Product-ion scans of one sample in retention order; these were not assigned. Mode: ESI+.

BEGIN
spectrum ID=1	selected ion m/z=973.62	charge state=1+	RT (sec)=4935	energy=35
(452.32, 100), (453.82, 67), (491.14, 37), (521.12, 61), (637.22, 71)
(703.29, 23), (793.31, 49), (836.22, 9), (955.87, 20)
END

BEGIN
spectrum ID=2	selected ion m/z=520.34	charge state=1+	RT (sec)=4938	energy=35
(183.96, 100), (184.97, 41), (185.96, 25), (502.24, 4), (504.34, 86)
END

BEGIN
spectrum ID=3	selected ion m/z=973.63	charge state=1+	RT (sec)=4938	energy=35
(452.19, 18), (453.35, 26), (533.03, 7), (535.17, 38), (637.33, 26)
(697.84, 43), (853.30, 35), (870.44, 14), (885.62, 20), (913.31, 24)
(929.57, 51), (931.68, 100), (956.80, 48)
END

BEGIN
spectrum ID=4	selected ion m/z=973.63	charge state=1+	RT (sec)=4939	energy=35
(435.20, 44), (520.36, 20), (694.34, 63), (798.16, 72), (833.09, 47)
(875.93, 35), (913.79, 100), (953.87, 83)
END

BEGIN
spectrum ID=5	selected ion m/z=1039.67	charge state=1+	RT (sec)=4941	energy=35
(502.43, 38), (520.28, 100), (534.40, 7), (703.36, 13), (980.46, 4)
END

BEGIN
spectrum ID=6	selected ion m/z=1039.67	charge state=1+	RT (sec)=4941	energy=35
(502.32, 42), (503.36, 10), (520.27, 100), (521.29, 25), (534.28, 6)
(703.23, 15), (704.29, 5), (980.46, 5)
END

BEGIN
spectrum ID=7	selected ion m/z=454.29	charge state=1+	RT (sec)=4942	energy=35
(313.26, 14), (314.28, 100), (437.15, 6)
END

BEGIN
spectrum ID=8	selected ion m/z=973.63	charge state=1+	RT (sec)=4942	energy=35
(359.14, 20), (452.86, 75), (493.58, 100), (520.53, 41), (522.31, 48)
(673.66, 34), (731.03, 34), (764.19, 81), (869.30, 50), (939.78, 20)
END

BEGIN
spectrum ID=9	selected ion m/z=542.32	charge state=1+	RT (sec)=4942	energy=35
(483.22, 100)
END

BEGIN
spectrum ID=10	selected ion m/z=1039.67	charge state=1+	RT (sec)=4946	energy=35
(502.35, 33), (520.22, 100), (534.35, 6), (703.35, 14)
END

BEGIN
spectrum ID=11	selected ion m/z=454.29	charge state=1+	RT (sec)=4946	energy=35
(313.24, 12), (314.35, 100), (437.15, 5)
END

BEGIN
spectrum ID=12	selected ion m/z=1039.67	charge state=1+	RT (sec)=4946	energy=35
(502.31, 45), (503.34, 20), (520.24, 100), (521.31, 60), (534.27, 3)
(703.32, 8), (704.22, 9)
END

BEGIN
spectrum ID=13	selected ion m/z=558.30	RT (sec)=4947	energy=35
(499.20, 100)
END

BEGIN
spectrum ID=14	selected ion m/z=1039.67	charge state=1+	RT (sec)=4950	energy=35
(502.39, 21), (520.24, 100), (534.22, 6), (644.44, 3), (703.06, 21)
(980.39, 5)
END

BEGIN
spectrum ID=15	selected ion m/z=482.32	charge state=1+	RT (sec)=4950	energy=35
(183.94, 46), (464.41, 100)
END

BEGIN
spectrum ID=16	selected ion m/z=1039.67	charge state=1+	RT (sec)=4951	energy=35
(502.41, 35), (503.49, 14), (520.29, 100), (521.36, 37), (534.28, 4)
(645.49, 4), (703.13, 13), (704.31, 17), (900.46, 4), (925.93, 3)
(962.01, 3), (966.63, 5), (977.29, 3), (981.36, 7)
END

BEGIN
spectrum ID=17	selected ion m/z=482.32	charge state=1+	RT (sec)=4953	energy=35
(184.06, 43), (464.37, 100)
END

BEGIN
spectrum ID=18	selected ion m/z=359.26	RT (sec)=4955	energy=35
(122.93, 4), (176.69, 4), (251.21, 18), (265.20, 8), (296.39, 5)
(323.06, 7), (340.51, 9), (341.29, 100), (349.73, 5)
END

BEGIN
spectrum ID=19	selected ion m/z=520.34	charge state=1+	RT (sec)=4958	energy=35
(183.96, 100), (502.35, 59)
END

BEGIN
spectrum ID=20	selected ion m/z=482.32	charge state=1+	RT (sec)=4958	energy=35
(184.06, 40), (464.33, 100)
END

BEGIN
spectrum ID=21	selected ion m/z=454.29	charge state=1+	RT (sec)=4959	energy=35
(313.23, 100), (436.17, 6)
END

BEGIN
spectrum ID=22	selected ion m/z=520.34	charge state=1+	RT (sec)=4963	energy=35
(183.98, 100), (502.35, 60)
END

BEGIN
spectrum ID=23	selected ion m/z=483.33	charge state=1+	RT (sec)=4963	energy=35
(183.98, 69), (185.02, 9), (464.37, 95), (465.35, 100)
END

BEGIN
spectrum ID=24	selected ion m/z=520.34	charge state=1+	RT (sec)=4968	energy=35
(183.95, 100), (502.32, 58)
END

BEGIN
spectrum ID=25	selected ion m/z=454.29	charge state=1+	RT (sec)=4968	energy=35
(151.03, 3), (313.33, 100), (319.44, 3), (408.22, 7), (436.17, 8)
END

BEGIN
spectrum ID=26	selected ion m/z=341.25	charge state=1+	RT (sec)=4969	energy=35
(307.24, 9), (325.18, 100)
END

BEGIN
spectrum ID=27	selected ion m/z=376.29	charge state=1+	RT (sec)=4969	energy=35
(113.01, 6), (194.22, 6), (258.38, 6), (261.33, 8), (264.19, 7)
(276.07, 8), (279.70, 8), (286.04, 7), (302.19, 15), (311.42, 9)
(312.95, 8), (314.57, 8), (327.00, 9), (330.10, 6), (331.02, 7)
(332.33, 15), (340.67, 21), (341.43, 18), (344.72, 11), (358.17, 100)
(359.04, 27), (359.90, 11)
END

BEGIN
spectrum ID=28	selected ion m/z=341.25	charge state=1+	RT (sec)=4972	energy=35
(307.23, 9), (325.18, 100)
END

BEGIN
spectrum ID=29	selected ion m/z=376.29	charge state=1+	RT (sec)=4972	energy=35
(166.29, 7), (184.99, 7), (227.21, 6), (260.28, 7), (271.81, 7)
(276.20, 11), (286.89, 7), (288.35, 6), (289.29, 15), (311.27, 8)
(313.87, 14), (320.29, 10), (326.88, 8), (327.49, 15), (331.03, 14)
(339.60, 6), (341.14, 29), (346.12, 11), (347.56, 5), (357.05, 5)
(358.15, 100), (359.20, 77)
END

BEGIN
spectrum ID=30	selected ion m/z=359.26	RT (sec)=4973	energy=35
(150.91, 3), (221.23, 3), (224.80, 3), (247.17, 8), (251.19, 19)
(253.00, 3), (265.24, 14), (271.17, 3), (299.26, 4), (311.81, 6)
(323.30, 9), (328.69, 4), (331.31, 4), (341.14, 100), (349.81, 14)
END

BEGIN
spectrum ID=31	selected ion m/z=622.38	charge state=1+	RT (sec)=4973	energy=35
(359.19, 7), (371.26, 4), (407.09, 4), (425.25, 100), (604.15, 7)
END

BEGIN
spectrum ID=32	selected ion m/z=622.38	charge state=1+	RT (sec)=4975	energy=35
(359.25, 8), (389.26, 3), (407.12, 3), (425.11, 100), (586.94, 3)
END

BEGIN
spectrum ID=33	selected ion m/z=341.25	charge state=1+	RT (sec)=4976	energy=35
(307.26, 7), (325.17, 100)
END

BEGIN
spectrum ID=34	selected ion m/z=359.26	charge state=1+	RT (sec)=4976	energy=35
(231.10, 4), (233.07, 3), (247.20, 5), (251.22, 15), (265.27, 8)
(305.22, 4), (313.14, 6), (315.30, 4), (323.11, 8), (331.34, 4)
(341.18, 100), (349.76, 8)
END

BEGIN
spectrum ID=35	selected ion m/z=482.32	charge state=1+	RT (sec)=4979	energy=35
(183.99, 33), (464.34, 100)
END

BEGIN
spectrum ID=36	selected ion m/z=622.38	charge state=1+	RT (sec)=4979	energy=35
(359.40, 5), (389.29, 4), (407.29, 5), (425.13, 100), (587.08, 3)
END

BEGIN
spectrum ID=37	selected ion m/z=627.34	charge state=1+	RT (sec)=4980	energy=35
(447.37, 100), (465.32, 58), (591.11, 5), (609.38, 6)
END

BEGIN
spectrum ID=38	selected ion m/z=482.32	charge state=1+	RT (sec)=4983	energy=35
(183.98, 39), (464.35, 100)
END

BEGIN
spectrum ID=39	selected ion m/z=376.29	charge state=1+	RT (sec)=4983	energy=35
(160.77, 6), (191.13, 11), (242.36, 6), (255.10, 6), (264.19, 6)
(265.71, 12), (271.83, 6), (272.90, 6), (275.37, 10), (295.10, 15)
(302.29, 9), (304.30, 6), (313.10, 13), (319.43, 5), (320.35, 9)
(327.37, 7), (328.30, 9), (330.68, 21), (333.21, 5), (341.19, 45)
(358.23, 100), (359.18, 50)
END

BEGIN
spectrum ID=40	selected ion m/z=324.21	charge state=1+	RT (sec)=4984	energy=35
(212.10, 5), (268.14, 100)
END

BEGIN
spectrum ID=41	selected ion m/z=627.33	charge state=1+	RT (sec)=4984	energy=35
(447.36, 100), (465.33, 73), (609.06, 11)
END

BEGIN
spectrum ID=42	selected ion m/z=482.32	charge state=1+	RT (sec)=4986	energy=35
(183.99, 42), (464.35, 100)
END

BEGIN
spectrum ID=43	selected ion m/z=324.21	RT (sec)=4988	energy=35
(268.11, 100)
END

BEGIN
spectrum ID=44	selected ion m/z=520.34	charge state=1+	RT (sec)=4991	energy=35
(183.96, 83), (502.36, 100)
END

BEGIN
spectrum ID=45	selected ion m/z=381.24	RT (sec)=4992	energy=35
(321.10, 5), (335.05, 4), (363.26, 100), (364.32, 5)
END

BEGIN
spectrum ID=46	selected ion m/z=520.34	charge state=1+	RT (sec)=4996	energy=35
(184.01, 48), (502.36, 100)
END

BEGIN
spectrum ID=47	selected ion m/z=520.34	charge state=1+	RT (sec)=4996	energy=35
(184.08, 24), (184.97, 10), (186.07, 7), (502.32, 5), (504.35, 100)
END

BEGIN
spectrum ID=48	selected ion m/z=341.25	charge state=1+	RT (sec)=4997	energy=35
(247.16, 3), (307.18, 7), (325.18, 100)
END

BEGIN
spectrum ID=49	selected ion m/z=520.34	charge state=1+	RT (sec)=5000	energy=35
(183.99, 37), (502.34, 100)
END

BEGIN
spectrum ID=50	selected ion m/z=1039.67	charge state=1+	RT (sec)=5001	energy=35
(502.39, 34), (520.40, 100), (534.43, 9), (623.34, 10)
END

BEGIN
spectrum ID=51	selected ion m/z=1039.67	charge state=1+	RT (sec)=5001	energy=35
(502.32, 37), (503.53, 9), (520.34, 100), (521.35, 28), (534.35, 8)
(623.22, 9), (624.39, 3)
END

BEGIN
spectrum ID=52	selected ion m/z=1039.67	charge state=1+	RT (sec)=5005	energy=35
(502.38, 35), (520.34, 100), (534.36, 8), (623.28, 9)
END

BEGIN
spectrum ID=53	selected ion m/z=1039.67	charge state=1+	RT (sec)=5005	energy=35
(502.36, 36), (503.41, 9), (520.33, 100), (521.37, 27), (534.38, 7)
(623.25, 8)
END

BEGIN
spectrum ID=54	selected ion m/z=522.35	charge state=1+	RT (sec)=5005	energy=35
(184.00, 36), (184.97, 15), (185.97, 6), (502.47, 6), (503.49, 47)
(504.39, 100)
END

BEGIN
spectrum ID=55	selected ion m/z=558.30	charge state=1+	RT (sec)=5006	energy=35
(258.65, 3), (499.25, 100), (540.49, 6)
END

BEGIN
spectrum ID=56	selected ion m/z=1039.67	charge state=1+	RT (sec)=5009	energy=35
(502.39, 37), (520.31, 100), (534.46, 7), (623.32, 8)
END

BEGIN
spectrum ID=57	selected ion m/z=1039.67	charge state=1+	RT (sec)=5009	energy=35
(502.37, 38), (503.38, 8), (520.32, 100), (521.32, 21), (534.34, 7)
(623.32, 8)
END

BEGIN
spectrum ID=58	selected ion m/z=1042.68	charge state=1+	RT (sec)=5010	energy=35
(502.38, 21), (503.37, 39), (504.40, 24), (505.57, 6), (520.35, 63)
(521.29, 100), (522.35, 72), (523.41, 20), (534.38, 5), (535.45, 9)
(536.48, 4), (623.29, 3), (624.21, 8), (625.34, 8), (626.28, 3)
END

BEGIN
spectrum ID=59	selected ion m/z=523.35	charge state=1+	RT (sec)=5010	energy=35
(183.98, 24), (184.97, 14), (185.98, 14), (187.04, 4), (503.53, 9)
(504.42, 33), (505.38, 100)
END

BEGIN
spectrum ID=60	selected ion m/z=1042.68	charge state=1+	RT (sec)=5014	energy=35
(502.41, 25), (503.42, 36), (504.33, 26), (505.39, 9), (520.36, 70)
(521.33, 100), (522.33, 74), (523.42, 18), (534.38, 6), (535.32, 7)
(536.40, 7), (623.29, 5), (624.37, 12), (625.32, 8)
END

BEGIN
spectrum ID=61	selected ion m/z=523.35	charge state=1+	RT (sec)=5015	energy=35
(183.97, 15), (185.00, 9), (186.00, 11), (503.36, 8), (505.31, 100)
END

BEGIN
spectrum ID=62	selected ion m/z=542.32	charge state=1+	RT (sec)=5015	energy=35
(483.24, 100)
END

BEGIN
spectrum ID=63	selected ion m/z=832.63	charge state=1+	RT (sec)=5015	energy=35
(337.19, 5), (419.29, 18), (496.43, 100)
END

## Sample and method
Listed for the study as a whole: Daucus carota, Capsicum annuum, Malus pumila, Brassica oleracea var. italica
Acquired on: LTQ-FT (Thermo Fisher Scientific)
This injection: organism: Daucus carota; tissue: root; isolate: KDRI2022_SE62_KP003
Data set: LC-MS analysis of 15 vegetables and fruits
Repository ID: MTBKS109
